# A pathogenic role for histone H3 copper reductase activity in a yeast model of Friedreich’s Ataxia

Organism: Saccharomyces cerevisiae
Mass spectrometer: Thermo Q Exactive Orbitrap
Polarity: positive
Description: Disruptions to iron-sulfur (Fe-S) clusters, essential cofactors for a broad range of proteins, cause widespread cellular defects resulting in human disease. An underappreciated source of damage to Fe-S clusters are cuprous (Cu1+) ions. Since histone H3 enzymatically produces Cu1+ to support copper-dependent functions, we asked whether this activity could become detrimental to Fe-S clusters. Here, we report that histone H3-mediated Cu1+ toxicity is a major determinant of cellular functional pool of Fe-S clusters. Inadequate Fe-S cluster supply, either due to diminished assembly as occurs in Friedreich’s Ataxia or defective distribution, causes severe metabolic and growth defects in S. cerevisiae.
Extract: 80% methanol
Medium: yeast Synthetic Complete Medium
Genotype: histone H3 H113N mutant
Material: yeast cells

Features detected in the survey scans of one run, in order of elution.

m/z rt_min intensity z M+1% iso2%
195.122 19.75 1.0e4 - - -
142.052 19.81 1.1e4 - - -
343.153 19.81 1.1e4 - - -
332.185 19.81 9.3e3 - - -
117.070 19.86 1.1e4 - - -
170.129 19.92 1.2e4 - - -
201.973 19.92 1.1e4 - - -
270.148 19.92 1.1e4 - - -
274.944 19.92 1.1e4 - - -
315.158 19.97 7.5e4 - - -
212.052 19.97 4.5e4 - - -
165.071 20.02 1.3e4 - - -
294.056 20.02 1.0e4 - - -
184.097 20.02 1.0e4 - - -
198.001 20.08 2.9e4 - - -
158.986 20.08 1.5e4 - - -
145.051 20.13 1.3e4 - - -
142.052 20.13 1.1e4 - - -
120.056 20.13 1.1e4 - - -
519.178 20.13 9.5e3 - - -
156.991 20.19 3.3e4 - - -
180.003 20.24 1.2e4 - - -
179.011 20.24 1.0e4 - - -
212.050 20.30 1.4e4 - - -
115.964 20.30 1.2e4 - - -
178.036 20.30 1.2e4 - - -
257.153 20.35 2.8e4 - - -
171.100 20.35 1.1e4 - - -
423.183 20.41 4.9e4 1 16 -
212.073 20.41 3.2e4 - - -
212.115 20.41 2.8e4 - - -
274.994 20.41 1.7e4 - - -
168.123 20.41 9.8e3 - - -
156.066 20.41 9.3e3 - - -
154.061 20.57 9.6e3 - - -
148.087 20.57 9.5e3 - - -
316.162 20.57 9.4e3 - - -
212.015 20.62 8.3e4 - - -
212.179 20.62 5.9e4 - - -
296.926 20.62 1.2e4 - - -
212.078 20.67 2.8e4 - - -
195.123 20.67 1.2e4 - - -
434.334 20.67 1.0e4 - - -
199.980 20.67 9.3e3 - - -
212.137 20.73 3.7e4 - - -
212.118 20.73 2.7e4 - - -
140.972 20.73 1.9e4 - - -
143.040 20.78 8.6e4 - - -
197.017 20.78 6.7e4 - - -
205.118 20.78 9.4e3 - - -
219.983 20.84 2.6e4 - - -
382.200 20.84 2.5e4 - - -
269.004 20.84 1.5e4 - - -
180.045 20.89 6.0e4 - - -
178.969 20.89 1.0e4 - - -
212.139 20.94 3.8e4 - - -
212.075 20.94 3.5e4 - - -
203.007 20.94 2.9e4 - - -
250.994 20.94 2.4e4 - - -
120.024 20.94 1.6e4 - - -
212.053 21.00 4.8e4 - - -
424.186 21.00 9.8e3 - - -
212.126 21.05 4.8e4 - - -
203.956 21.05 1.7e4 - - -
260.998 21.05 1.2e4 - - -
166.065 21.11 4.0e4 - - -
196.967 21.11 1.0e4 - - -
124.044 21.11 9.3e3 - - -
218.984 21.16 1.3e4 - - -
175.990 21.16 1.3e4 - - -
247.983 21.22 2.6e4 - - -
147.113 21.27 7.7e5 - - -
212.128 21.27 1.1e5 - - -
212.069 21.27 2.2e4 - - -
163.029 21.27 1.5e4 - - -
142.052 21.27 1.3e4 - - -
271.090 21.27 1.3e4 - - -
223.986 21.27 1.2e4 - - -
212.012 21.43 8.7e4 - - -
245.020 21.43 1.4e4 - - -
354.036 21.43 9.6e3 - - -
195.123 21.49 1.1e4 - - -
212.177 21.54 7.3e4 - - -
212.118 21.54 2.3e4 - - -
203.994 21.54 1.4e4 - - -
215.974 21.54 1.4e4 - - -
273.960 21.60 3.3e4 - - -
157.029 21.60 2.3e4 - - -
157.989 21.60 1.5e4 - - -
212.075 21.65 3.6e4 - - -
162.045 21.65 1.4e4 - - -
199.041 21.76 1.1e4 - - -
140.997 21.81 1.8e4 - - -
82.014 21.81 1.4e4 - - -
143.030 21.81 1.3e4 - - -
218.948 21.81 1.3e4 - - -
403.938 21.81 1.0e4 - - -
148.087 21.81 1.0e4 - - -
187.097 21.81 9.3e3 - - -
212.122 21.86 2.2e4 - - -
